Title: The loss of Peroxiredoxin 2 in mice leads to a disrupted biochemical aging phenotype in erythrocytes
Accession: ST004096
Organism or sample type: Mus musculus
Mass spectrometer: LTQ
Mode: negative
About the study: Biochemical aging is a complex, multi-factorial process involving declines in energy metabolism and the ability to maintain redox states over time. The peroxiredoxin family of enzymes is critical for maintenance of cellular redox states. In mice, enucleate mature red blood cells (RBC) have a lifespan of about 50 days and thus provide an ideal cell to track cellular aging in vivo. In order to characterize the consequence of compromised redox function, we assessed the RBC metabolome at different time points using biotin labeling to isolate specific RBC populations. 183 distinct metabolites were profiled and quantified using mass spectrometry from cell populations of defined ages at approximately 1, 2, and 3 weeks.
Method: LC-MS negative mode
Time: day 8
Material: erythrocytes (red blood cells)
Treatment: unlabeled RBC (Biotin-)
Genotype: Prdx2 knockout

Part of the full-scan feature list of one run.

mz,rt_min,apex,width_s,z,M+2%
307.2,6.40,1.3e3,8,-,-
452.6,6.40,1.3e3,2,-,-
546.3,6.40,1.3e3,5,-,-
639.4,6.40,1.3e3,4,-,-
410.5,6.40,1.2e3,3,-,-
531.9,6.40,1.1e3,6,-,-
380.7,6.40,1.0e3,6,-,-
246.7,6.40,3.2e3,4,-,-
434.7,6.40,2.2e3,2,-,-
248.2,6.40,2.1e3,10,-,-
379.2,6.40,2.1e3,2,-,-
351.1,6.40,1.9e3,3,-,-
263.2,6.40,1.5e3,3,-,-
389.5,6.40,1.2e3,3,-,-
437.5,6.40,1.1e3,4,-,-
415.2,6.40,1.0e3,1,-,-
193.1,6.41,3.4e3,11,-,-
399.3,6.41,1.5e3,2,-,-
443.0,6.41,1.4e3,10,-,-
665.8,6.41,1.3e3,3,-,-
543.3,6.41,1.1e3,4,-,-
519.3,6.41,1.0e3,5,-,-
506.8,6.42,2.1e3,2,1,-
376.7,6.42,2.0e3,2,-,-
458.9,6.42,1.6e3,3,-,-
354.5,6.42,1.5e3,2,-,-
512.2,6.42,1.4e3,2,-,-
576.2,6.42,1.3e3,2,-,-
528.7,6.42,1.0e3,2,-,-
142.2,6.42,2.8e3,3,-,-
326.6,6.42,1.9e3,4,-,-
353.4,6.42,1.3e3,3,-,-
370.8,6.42,1.2e3,5,-,-
487.0,6.42,1.2e3,3,-,-
496.4,6.42,1.1e3,3,-,-
720.5,6.42,1.0e3,4,-,-
432.8,6.42,1.0e3,5,-,-
244.2,6.43,3.1e3,21,-,-
328.3,6.43,2.0e3,7,-,-
474.7,6.43,1.6e3,3,-,-
